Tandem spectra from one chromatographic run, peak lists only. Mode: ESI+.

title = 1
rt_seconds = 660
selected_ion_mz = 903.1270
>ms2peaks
    117.0930: 21
    215.1466: 13
    283.2609: 14
    305.9807: 48
    504.3405: 15
    505.3394: 16
    563.3731: 16
    621.4297: 13
    679.4478: 11
    737.4890: 18
    900.1036: 13
    900.5994: 15
    901.6032: 74
    903.1225: 1000

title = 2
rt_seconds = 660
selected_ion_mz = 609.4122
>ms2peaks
    277.2102: 33
    447.2965: 35
    606.4851: 139
    607.4985: 74
    609.4110: 1000

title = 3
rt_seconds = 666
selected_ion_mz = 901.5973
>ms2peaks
    87.0443: 23
    99.0815: 20
    115.0745: 10
    200.1152: 13
    229.1399: 13
    233.1891: 12
    305.9812: 16
    359.2114: 14
    417.2426: 18
    475.2843: 11
    476.2979: 14
    533.3353: 31
    591.3607: 12
    649.4141: 31
    650.4161: 12
    707.4473: 17
    765.4915: 30
    766.4957: 11
    879.1021: 10
    899.1353: 16
    899.6266: 28
    901.5983: 1000

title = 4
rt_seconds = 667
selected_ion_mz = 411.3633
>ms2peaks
    81.0721: 124
    83.0869: 93
    95.0877: 166
    97.0657: 348
    97.1024: 140
    109.0666: 291
    121.1036: 81
    123.0803: 142
    123.1163: 103
    135.1156: 75
    149.0976: 106
    149.1306: 116
    161.0947: 142
    163.1496: 83
    177.1282: 74
    186.1879: 127
    186.2199: 80
    200.2054: 86
    242.2821: 75
    275.2695: 261
    353.3183: 82
    411.3617: 1000

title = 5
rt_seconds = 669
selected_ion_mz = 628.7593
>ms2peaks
    319.2208: 91
    355.2855: 83
    381.3001: 43
    521.4572: 79
    625.2986: 43
    625.3792: 45
    625.4747: 125
    626.3818: 47
    626.4706: 78
    628.7585: 1000

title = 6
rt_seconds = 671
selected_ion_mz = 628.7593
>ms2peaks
    319.1989: 44
    319.2242: 36
    355.2931: 32
    447.2974: 27
    496.3264: 28
    625.2971: 34
    628.7598: 1000

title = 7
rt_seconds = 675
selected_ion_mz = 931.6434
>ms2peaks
    87.0455: 14
    99.0809: 15
    117.0909: 20
    157.1035: 12
    476.2914: 13
    533.3300: 15
    575.5045: 13
    591.3687: 14
    679.4644: 24
    823.5419: 29
    907.6225: 14
    928.6411: 15
    929.6156: 19
    931.6356: 1000

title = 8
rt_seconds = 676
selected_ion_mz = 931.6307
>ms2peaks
    99.0798: 18
    157.1189: 25
    200.1192: 18
    283.2626: 13
    417.2455: 26
    447.2924: 17
    475.2801: 26
    591.3760: 39
    649.4133: 37
    679.4719: 14
    707.4604: 23
    737.5120: 13
    765.4922: 21
    823.5364: 26
    824.5480: 13
    908.1080: 13
    928.1476: 32
    928.6453: 31
    929.1423: 16
    929.6403: 24
    931.6288: 1000

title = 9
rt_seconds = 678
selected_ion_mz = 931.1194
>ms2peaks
    99.0813: 21
    203.1277: 10
    258.1610: 12
    417.2335: 17
    475.2894: 22
    533.3259: 26
    591.3707: 40
    649.4219: 36
    707.4557: 25
    765.5053: 14
    823.5410: 13
    928.6356: 20
    929.4486: 10
    931.1190: 1000

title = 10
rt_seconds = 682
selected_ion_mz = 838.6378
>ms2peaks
    184.0738: 18
    838.6364: 1000

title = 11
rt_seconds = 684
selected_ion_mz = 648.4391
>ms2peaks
    389.2529: 31
    645.4973: 34
    645.5473: 39
    648.4400: 1000

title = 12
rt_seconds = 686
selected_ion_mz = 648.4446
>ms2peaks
    505.3474: 19
    645.5298: 17
    648.4415: 1000

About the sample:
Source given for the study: food metagenome
Mass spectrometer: maXis
Sample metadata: extract: ethanol; setting: food; material: raisin; food type: Raisins; method: C18 RP-UHPLC, positive mode, Bruker maXis Impact
Title: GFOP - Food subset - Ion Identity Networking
